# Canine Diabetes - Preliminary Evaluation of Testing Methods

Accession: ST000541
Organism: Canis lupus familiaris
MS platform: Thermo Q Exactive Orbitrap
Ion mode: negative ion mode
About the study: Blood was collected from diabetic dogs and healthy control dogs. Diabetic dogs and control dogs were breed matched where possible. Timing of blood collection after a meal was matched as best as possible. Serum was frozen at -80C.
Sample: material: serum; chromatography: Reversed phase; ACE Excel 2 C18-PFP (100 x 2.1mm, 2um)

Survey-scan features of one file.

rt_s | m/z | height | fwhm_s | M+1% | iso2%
376 | 102.019 | 1.4e5 | 80 | - | -
376 | 88.965 | 1.2e5 | 9 | - | -
377 | 84.990 | 1.9e5 | 294 | - | -
377 | 92.025 | 2.0e5 | 6 | - | -
377 | 112.004 | 2.0e5 | 63 | - | -
377 | 157.025 | 1.5e5 | 68 | - | -
377 | 169.025 | 1.3e5 | 53 | - | -
378 | 246.098 | 2.2e5 | 2 | 12 | -
378 | 203.002 | 6.8e5 | 6 | 9 | -
378 | 92.007 | 1.8e5 | 2 | - | -
378 | 141.019 | 1.1e5 | 3 | - | -
379 | 305.054 | 9.3e4 | 2 | - | -
379 | 315.083 | 8.6e4 | 2 | 21 | -
380 | 92.025 | 1.9e5 | 3 | - | -
380 | 92.007 | 1.6e5 | 2 | - | -
381 | 206.997 | 1.8e5 | 5 | - | -
381 | 329.062 | 8.3e4 | 2 | 22 | -
382 | 346.089 | 5.0e5 | 2 | 14 | -
382 | 412.061 | 3.3e5 | 2 | 16 | -
382 | 138.031 | 2.5e5 | 5 | 6 | -
382 | 256.094 | 1.5e5 | 2 | 17 | -
382 | 344.073 | 1.1e5 | 2 | - | -
382 | 92.007 | 1.8e5 | 5 | - | -
382 | 601.174 | 1.5e5 | 2 | 28 | -
382 | 358.042 | 1.1e5 | 2 | - | -
382 | 140.047 | 9.7e4 | 3 | - | -
382 | 355.089 | 9.2e4 | 2 | - | -
382 | 430.041 | 9.0e4 | 2 | - | -
382 | 326.124 | 1.2e5 | 3 | 16 | -
383 | 159.077 | 3.4e5 | 3 | - | -
383 | 116.072 | 3.0e5 | 3 | 8 | -
383 | 89.075 | 1.0e5 | 5 | - | -
384 | 88.899 | 7.7e4 | 4 | - | -
384 | 210.077 | 6.9e5 | 2 | 11 | -
384 | 278.064 | 8.8e4 | 2 | - | -
384 | 296.065 | 9.2e4 | 2 | - | -
385 | 220.065 | 1.6e5 | 2 | 14 | -
386 | 92.025 | 2.1e5 | 5 | - | -
387 | 92.025 | 2.1e5 | 6 | - | -
388 | 156.067 | 9.9e4 | 14 | - | -
388 | 294.065 | 9.1e4 | 3 | - | -
389 | 126.020 | 8.8e4 | 75 | - | -
390 | 84.009 | 4.4e5 | 65 | - | -
390 | 253.083 | 3.7e5 | 2 | 14 | -
390 | 190.051 | 3.4e5 | 2 | 11 | -
390 | 275.065 | 2.3e5 | 2 | 13 | -
390 | 99.020 | 1.5e5 | 85 | - | -
390 | 205.073 | 9.4e4 | 2 | - | -
390 | 173.045 | 3.3e5 | 3 | 9 | -
391 | 345.083 | 8.8e4 | 2 | 14 | -
392 | 130.087 | 1.1e5 | 2 | - | -
392 | 131.035 | 1.5e5 | 10 | - | -
393 | 204.124 | 1.0e5 | 2 | - | -
393 | 89.010 | 8.7e4 | 8 | - | -
393 | 89.024 | 3.6e5 | 69 | - | -
393 | 240.101 | 7.8e4 | 2 | - | -
393 | 225.088 | 1.0e5 | 2 | - | -
394 | 205.072 | 1.5e5 | 2 | 9 | -
395 | 293.054 | 1.1e5 | 2 | - | -
396 | 303.083 | 1.2e5 | 2 | 15 | -
396 | 92.007 | 1.8e5 | 11 | - | -
398 | 286.091 | 9.3e4 | 2 | - | -
398 | 308.099 | 7.6e4 | 2 | - | -
398 | 169.098 | 3.8e5 | 3 | 9 | -
398 | 142.087 | 2.7e5 | 3 | 10 | -
398 | 188.056 | 9.8e4 | 4 | - | -
399 | 203.002 | 3.1e5 | 4 | 9 | 5
399 | 92.007 | 1.8e5 | 4 | - | -
400 | 219.077 | 1.1e5 | 2 | 16 | -
401 | 149.028 | 2.1e5 | 3 | - | -
401 | 281.089 | 8.6e4 | 2 | - | -
402 | 213.088 | 1.0e5 | 2 | - | -
402 | 92.025 | 2.0e5 | 2 | - | -
402 | 158.082 | 1.0e5 | 3 | - | -
403 | 98.024 | 2.4e5 | 83 | - | -
403 | 96.009 | 1.4e5 | 80 | - | -
403 | 143.046 | 7.9e4 | 78 | - | -
404 | 327.095 | 1.9e5 | 2 | 13 | -
404 | 317.065 | 8.0e4 | 2 | - | -
405 | 248.990 | 1.8e5 | 2 | 11 | 9
405 | 130.087 | 3.6e5 | 2 | 6 | -
405 | 92.025 | 2.0e5 | 5 | - | -
405 | 212.054 | 1.1e5 | 3 | - | -
405 | 129.031 | 1.2e5 | 39 | - | -
406 | 143.071 | 2.2e5 | 2 | - | -
406 | 168.067 | 1.1e5 | 2 | - | -
406 | 207.087 | 9.1e4 | 2 | - | -
407 | 92.007 | 2.0e5 | 9 | - | -
407 | 158.082 | 8.4e4 | 3 | - | -
408 | 246.992 | 9.9e4 | 5 | - | -
408 | 235.072 | 1.9e5 | 2 | 17 | -
409 | 167.035 | 9.5e4 | 2 | - | -
409 | 187.109 | 9.4e4 | 2 | - | -
409 | 284.088 | 1.1e5 | 2 | - | -
409 | 330.094 | 8.1e4 | 2 | - | -
409 | 92.025 | 1.9e5 | 2 | - | -
410 | 248.023 | 1.1e5 | 2 | - | -
410 | 227.104 | 2.4e5 | 2 | 10 | -
410 | 267.096 | 8.9e4 | 2 | - | -
410 | 245.114 | 6.8e5 | 2 | 10 | -
410 | 157.051 | 2.3e5 | 3 | 11 | -
410 | 229.156 | 1.0e5 | 2 | - | -
411 | 290.034 | 2.6e5 | 2 | 10 | -
411 | 243.048 | 1.2e5 | 6 | - | -
411 | 92.025 | 1.9e5 | 2 | - | -
411 | 115.076 | 1.6e5 | 5 | - | -
411 | 159.066 | 1.5e5 | 6 | - | -
411 | 85.065 | 1.1e5 | 6 | - | -
411 | 243.098 | 8.7e4 | 5 | - | -
412 | 186.077 | 2.4e5 | 4 | - | -
412 | 92.007 | 2.0e5 | 7 | - | -
412 | 147.066 | 1.0e5 | 5 | - | -
412 | 281.101 | 3.3e5 | 3 | 16 | -
412 | 141.031 | 3.0e5 | 89 | - | -
412 | 265.030 | 2.6e5 | 5 | - | -
412 | 287.038 | 1.5e5 | 5 | 16 | -
412 | 113.061 | 1.0e5 | 5 | - | -
412 | 230.997 | 9.9e4 | 3 | - | -
412 | 155.046 | 8.8e4 | 77 | - | -
412 | 219.087 | 1.5e5 | 6 | - | -
412 | 110.036 | 8.8e4 | 107 | - | -
412 | 187.014 | 4.2e5 | 5 | - | -
412 | 241.033 | 2.0e5 | 5 | - | -
412 | 189.011 | 1.4e5 | 5 | - | -
412 | 200.093 | 9.8e4 | 6 | - | -
412 | 224.104 | 9.7e4 | 5 | - | -
412 | 259.119 | 8.0e4 | 5 | - | -
412 | 259.013 | 5.4e5 | 5 | - | -
412 | 288.018 | 1.3e5 | 4 | - | -
412 | 274.986 | 9.8e4 | 4 | - | -
412 | 248.984 | 9.1e4 | 5 | - | -
413 | 380.156 | 5.9e5 | 2 | 16 | -
413 | 327.001 | 1.3e5 | 6 | - | -
413 | 182.046 | 2.2e5 | 2 | - | -
413 | 219.077 | 1.2e5 | 2 | - | -
413 | 249.063 | 6.7e5 | 2 | 11 | -
413 | 233.012 | 1.6e5 | 2 | - | -
414 | 178.977 | 9.3e4 | 82 | - | -
415 | 153.031 | 1.0e5 | 69 | - | -
415 | 127.040 | 1.5e5 | 3 | - | -
415 | 89.991 | 3.2e5 | 23 | - | -
416 | 435.141 | 1.0e5 | 2 | 24 | -
416 | 92.025 | 2.1e5 | 20 | - | -
416 | 303.072 | 1.3e5 | 2 | - | -
417 | 202.018 | 1.4e5 | 3 | 11 | 11
417 | 181.051 | 6.6e5 | 2 | - | -
417 | 176.039 | 2.6e5 | 3 | - | -
417 | 121.030 | 1.7e5 | 3 | - | -
417 | 260.129 | 7.6e4 | 2 | - | -
418 | 245.114 | 1.1e5 | 2 | - | -
418 | 174.056 | 3.2e5 | 2 | - | -
418 | 229.119 | 2.1e5 | 2 | 10 | -
418 | 137.036 | 1.5e5 | 81 | 8 | -
418 | 309.108 | 9.7e4 | 2 | 26 | -
419 | 308.117 | 2.2e5 | 2 | - | -
419 | 92.007 | 1.8e5 | 5 | - | -
419 | 303.072 | 1.5e5 | 2 | 14 | -
419 | 277.083 | 1.2e5 | 2 | 21 | -
421 | 315.072 | 1.7e5 | 2 | 15 | -
422 | 310.116 | 1.6e5 | 2 | 14 | -
423 | 167.033 | 1.5e5 | 2 | - | -
423 | 213.038 | 7.9e4 | 2 | - | -
424 | 89.024 | 3.6e5 | 35 | 4 | -
424 | 302.136 | 3.5e5 | 2 | 12 | -
424 | 277.083 | 9.3e4 | 2 | 21 | -
425 | 221.093 | 1.7e5 | 2 | 14 | -
425 | 276.049 | 1.5e5 | 2 | 11 | -
426 | 275.089 | 2.4e5 | 2 | 11 | -
426 | 113.036 | 2.4e5 | 93 | - | -
426 | 125.036 | 2.1e5 | 94 | - | -
426 | 152.047 | 2.1e5 | 78 | - | -
426 | 116.072 | 2.1e5 | 2 | - | -
426 | 123.020 | 1.4e5 | 87 | - | -
426 | 288.040 | 8.7e4 | 2 | - | -
426 | 226.070 | 3.6e5 | 2 | 7 | -
426 | 216.041 | 9.1e4 | 2 | - | -
427 | 227.104 | 2.6e5 | 4 | 12 | -
427 | 184.061 | 9.9e4 | 2 | - | -
427 | 233.012 | 9.6e4 | 2 | - | -
427 | 259.076 | 1.6e5 | 2 | 15 | -
428 | 162.023 | 1.7e5 | 2 | 12 | -
428 | 130.087 | 1.3e5 | 4 | - | -
428 | 267.096 | 1.3e5 | 2 | - | -
429 | 284.035 | 1.4e5 | 2 | - | -
429 | 127.051 | 1.1e5 | 86 | - | -
429 | 111.020 | 1.9e5 | 91 | - | -
429 | 107.025 | 1.6e5 | 74 | 7 | -
429 | 136.052 | 1.5e5 | 89 | - | -
430 | 165.023 | 2.0e5 | 4 | 17 | -
430 | 308.117 | 1.8e5 | 2 | 14 | -
430 | 259.130 | 5.0e5 | 2 | 12 | -
430 | 108.020 | 1.1e5 | 87 | - | -
430 | 180.041 | 8.4e4 | 64 | - | -
430 | 95.025 | 8.1e4 | 74 | - | -
430 | 124.052 | 7.8e4 | 99 | - | -
430 | 165.030 | 1.0e5 | 2 | - | -
431 | 204.981 | 2.2e5 | 3 | 8 | -
431 | 321.107 | 8.1e4 | 2 | 18 | -
431 | 234.081 | 8.1e4 | 2 | 21 | -
432 | 216.088 | 5.9e5 | 2 | 11 | -
432 | 229.156 | 1.6e5 | 2 | 16 | -
432 | 233.012 | 1.3e5 | 3 | 9 | -
433 | 245.114 | 1.7e5 | 2 | 13 | -
433 | 188.093 | 1.7e5 | 2 | - | -
433 | 232.915 | 9.0e4 | 32 | - | -
434 | 219.087 | 3.6e5 | 2 | 10 | -
434 | 313.056 | 4.7e5 | 2 | 16 | -
434 | 141.056 | 2.2e5 | 2 | - | -
434 | 274.976 | 1.0e5 | 2 | - | -
434 | 134.036 | 8.1e4 | 85 | - | -
434 | 285.005 | 3.7e5 | 3 | 10 | 4
434 | 261.007 | 1.8e5 | 3 | 10 | 10
434 | 346.975 | 8.2e4 | 2 | - | -
435 | 123.902 | 2.8e5 | 13 | - | -
435 | 144.067 | 2.5e5 | 4 | 9 | -
435 | 193.035 | 8.1e4 | 3 | - | -
436 | 223.798 | 8.7e4 | 6 | - | -
436 | 180.924 | 8.4e4 | 9 | - | -
436 | 232.976 | 9.3e4 | 4 | - | -
436 | 136.863 | 5.9e5 | 8 | - | -
436 | 258.042 | 8.6e4 | 2 | - | -
436 | 310.931 | 9.1e4 | 29 | - | -
437 | 324.073 | 7.8e4 | 2 | - | -
437 | 114.936 | 8.5e4 | 11 | - | -
437 | 125.900 | 1.7e5 | 12 | - | -
438 | 280.086 | 7.8e4 | 2 | 15 | -
439 | 130.087 | 1.3e5 | 2 | - | -
439 | 143.071 | 1.2e5 | 2 | - | -
439 | 99.045 | 1.6e5 | 2 | - | -
439 | 187.061 | 1.4e5 | 2 | - | -
439 | 143.035 | 1.6e5 | 3 | - | -
439 | 186.023 | 1.1e5 | 2 | - | -
440 | 281.112 | 2.9e5 | 2 | 12 | -
440 | 343.082 | 7.7e4 | 1 | - | -
440 | 128.035 | 1.2e5 | 3 | - | -
440 | 349.125 | 9.2e4 | 2 | - | -
441 | 98.024 | 1.8e5 | 22 | - | -
442 | 92.025 | 1.6e5 | 25 | 11 | -
442 | 79.956 | 1.3e5 | 2 | - | -
442 | 92.007 | 2.2e5 | 27 | - | -
442 | 240.979 | 6.9e5 | 5 | 9 | 5
442 | 302.949 | 2.8e5 | 5 | - | -
443 | 93.034 | 4.6e5 | 5 | 8 | -
443 | 284.968 | 1.8e5 | 5 | 15 | -
443 | 79.956 | 1.5e5 | 2 | - | -
443 | 125.025 | 1.4e5 | 2 | - | -
443 | 368.972 | 5.4e5 | 4 | 15 | 10
443 | 230.949 | 2.2e5 | 5 | - | -
443 | 308.966 | 2.1e5 | 5 | - | -
443 | 324.072 | 8.9e4 | 2 | 27 | -
443 | 216.088 | 1.3e5 | 2 | 8 | -
443 | 232.946 | 9.7e4 | 5 | - | -
443 | 129.015 | 8.4e4 | 2 | - | -
444 | 79.957 | 1.4e5 | 2 | - | -
444 | 325.036 | 2.4e5 | 4 | 16 | -
445 | 365.135 | 2.3e5 | 2 | 20 | -
445 | 189.077 | 8.1e4 | 3 | - | -
445 | 162.839 | 6.4e5 | 16 | - | -
445 | 327.001 | 1.6e5 | 5 | - | -
445 | 274.986 | 1.2e5 | 5 | - | -
445 | 219.087 | 1.1e5 | 8 | - | -
445 | 373.111 | 9.6e4 | 5 | - | -
445 | 96.960 | 3.4e5 | 2 | - | -
445 | 164.836 | 2.0e5 | 15 | - | -
445 | 116.035 | 1.3e5 | 114 | - | -
445 | 170.082 | 8.9e4 | 5 | - | -
445 | 291.018 | 8.2e4 | 3 | - | -
445 | 227.104 | 2.4e5 | 2 | 11 | -
445 | 122.036 | 2.0e5 | 90 | - | -
445 | 254.928 | 1.2e5 | 3 | - | -
445 | 230.997 | 1.2e5 | 3 | - | -
445 | 85.065 | 1.2e5 | 2 | - | -
445 | 241.085 | 1.0e5 | 2 | - | -
446 | 343.071 | 1.5e5 | 3 | 26 | -
446 | 190.054 | 1.4e5 | 2 | - | -
446 | 187.014 | 5.5e5 | 5 | 9 | 35
446 | 281.100 | 5.3e5 | 3 | 14 | -
446 | 217.018 | 3.8e5 | 3 | 8 | -
446 | 110.025 | 1.9e5 | 4 | - | -
446 | 329.122 | 1.8e5 | 4 | - | -
446 | 124.041 | 1.4e5 | 3 | - | -
446 | 248.985 | 1.3e5 | 5 | - | -
446 | 188.093 | 8.2e4 | 5 | - | -
446 | 147.066 | 7.6e4 | 5 | - | -
446 | 160.842 | 6.6e5 | 17 | - | -
446 | 186.077 | 1.9e5 | 6 | - | -
446 | 241.033 | 1.3e5 | 5 | - | -
446 | 332.150 | 1.7e5 | 2 | 18 | -
446 | 113.061 | 1.3e5 | 7 | - | -
446 | 115.077 | 1.2e5 | 6 | - | -
446 | 85.065 | 1.1e5 | 2 | - | -
446 | 349.088 | 8.4e4 | 3 | - | -
446 | 246.077 | 7.6e4 | 2 | - | -
446 | 265.030 | 2.4e5 | 5 | 13 | -
446 | 202.087 | 8.3e4 | 2 | - | -
447 | 224.104 | 8.3e4 | 5 | - | -
447 | 200.093 | 8.0e4 | 6 | - | -
447 | 203.997 | 5.2e5 | 3 | 7 | 6
447 | 151.040 | 3.6e5 | 3 | - | -
447 | 208.062 | 1.0e5 | 2 | - | -
448 | 305.963 | 1.2e5 | 2 | - | -
448 | 221.093 | 1.1e5 | 2 | - | -
448 | 333.095 | 7.9e4 | 2 | - | -
448 | 204.030 | 3.2e5 | 2 | 13 | -
448 | 249.038 | 5.3e5 | 2 | 11 | -
448 | 299.071 | 4.3e5 | 2 | 13 | -
448 | 239.009 | 1.5e5 | 2 | - | -
448 | 311.008 | 1.2e5 | 2 | 16 | -
449 | 230.103 | 3.4e5 | 2 | 13 | -
449 | 202.108 | 7.8e4 | 2 | - | -
450 | 75.008 | 1.2e5 | 51 | - | -
450 | 172.941 | 7.6e4 | 10 | - | -
450 | 232.914 | 8.7e4 | 10 | - | -
451 | 279.098 | 1.3e5 | 2 | 14 | -
451 | 295.091 | 2.1e5 | 2 | 12 | -
451 | 216.067 | 1.1e5 | 2 | 16 | -
451 | 411.127 | 1.1e5 | 2 | 17 | -
452 | 195.114 | 1.9e5 | 2 | 11 | -
452 | 208.062 | 2.1e5 | 2 | - | -
452 | 230.997 | 2.8e5 | 3 | 10 | -
452 | 242.943 | 4.6e5 | 11 | 6 | -
452 | 180.973 | 4.0e5 | 82 | - | -
452 | 166.924 | 1.7e5 | 10 | - | -
452 | 234.974 | 1.4e5 | 3 | 12 | 10
452 | 304.914 | 1.1e5 | 10 | - | -
453 | 164.927 | 5.5e5 | 79 | - | -
453 | 190.928 | 4.4e5 | 79 | 4 | -
453 | 146.939 | 3.0e5 | 78 | - | -
453 | 158.979 | 1.5e5 | 74 | - | -
453 | 164.957 | 1.1e5 | 89 | - | -
453 | 180.900 | 8.8e4 | 78 | - | -
453 | 245.990 | 2.7e5 | 3 | - | -
453 | 294.146 | 1.6e5 | 2 | 16 | -
453 | 401.156 | 1.8e5 | 2 | 20 | -
453 | 187.072 | 1.3e5 | 2 | - | -
454 | 174.056 | 5.6e5 | 3 | - | -
454 | 157.051 | 3.5e5 | 2 | 6 | -
454 | 172.098 | 2.1e5 | 2 | 10 | -
454 | 109.041 | 1.9e5 | 103 | 6 | -
454 | 172.041 | 8.8e4 | 3 | - | -
454 | 169.051 | 8.3e4 | 3 | - | -
455 | 362.091 | 3.5e5 | 2 | 17 | 4
455 | 246.992 | 1.3e5 | 4 | - | -
455 | 248.960 | 1.2e5 | 9 | - | -
455 | 144.046 | 1.1e5 | 2 | - | -
455 | 178.949 | 9.3e4 | 12 | - | -
456 | 131.071 | 4.5e5 | 3 | 7 | -
456 | 335.122 | 3.3e5 | 1 | - | -
456 | 292.041 | 1.9e5 | 2 | - | -
456 | 224.054 | 1.6e5 | 3 | - | -
456 | 357.061 | 1.6e5 | 1 | - | -
456 | 363.077 | 8.5e4 | 1 | - | -
456 | 295.091 | 6.6e5 | 2 | 11 | -
456 | 188.093 | 6.9e5 | 2 | 9 | -
456 | 285.062 | 1.9e5 | 2 | 15 | 29
456 | 453.176 | 1.2e5 | 1 | 23 | -
456 | 245.103 | 1.1e5 | 3 | - | -
457 | 259.969 | 6.8e5 | 2 | 10 | 7
457 | 275.094 | 1.4e5 | 2 | - | -
457 | 349.012 | 1.3e5 | 4 | - | -
457 | 259.108 | 1.1e5 | 2 | - | -
457 | 336.119 | 1.0e5 | 1 | - | -
457 | 210.077 | 9.1e4 | 2 | - | -
457 | 183.114 | 8.3e4 | 2 | - | -
457 | 220.940 | 3.9e5 | 4 | - | -
457 | 145.051 | 2.1e5 | 3 | - | -
457 | 116.983 | 5.3e5 | 3 | 3 | -
457 | 219.077 | 1.4e5 | 2 | - | -
457 | 140.047 | 1.2e5 | 77 | - | -
457 | 334.044 | 1.1e5 | 4 | - | -
457 | 652.228 | 1.0e5 | 2 | 49 | -
457 | 413.210 | 9.4e4 | 2 | - | -
457 | 500.160 | 8.8e4 | 2 | 18 | -
457 | 148.052 | 8.3e4 | 44 | - | -
457 | 164.047 | 7.9e4 | 70 | - | -
457 | 243.992 | 7.9e4 | 2 | - | -
457 | 432.173 | 6.9e5 | 2 | 33 | 6
457 | 116.050 | 4.0e5 | 2 | - | -
457 | 497.142 | 3.6e5 | 3 | - | -
457 | 348.130 | 3.0e5 | 3 | 20 | -
457 | 494.144 | 1.7e5 | 2 | 30 | -
457 | 74.024 | 1.3e5 | 1 | - | -
457 | 251.018 | 1.3e5 | 2 | 30 | -
457 | 118.999 | 1.0e5 | 3 | - | -
457 | 252.107 | 9.3e4 | 2 | - | -
457 | 336.059 | 8.3e4 | 3 | - | -
457 | 165.019 | 4.0e5 | 3 | - | -
457 | 133.014 | 3.9e5 | 2 | - | -
457 | 665.182 | 1.6e5 | 2 | 37 | 26
457 | 301.060 | 1.1e5 | 2 | - | -
457 | 298.140 | 9.9e4 | 2 | - | -
457 | 142.066 | 9.3e4 | 2 | - | -
457 | 875.282 | 9.0e4 | 2 | 57 | -
457 | 97.040 | 8.7e4 | 92 | - | -
457 | 242.078 | 8.3e4 | 2 | - | -
457 | 215.092 | 8.1e4 | 3 | - | -
457 | 358.188 | 7.6e4 | 2 | - | -
458 | 239.059 | 6.7e5 | 2 | 15 | 36
458 | 649.209 | 3.3e5 | 2 | 37 | 12
458 | 175.061 | 3.2e5 | 3 | 8 | -
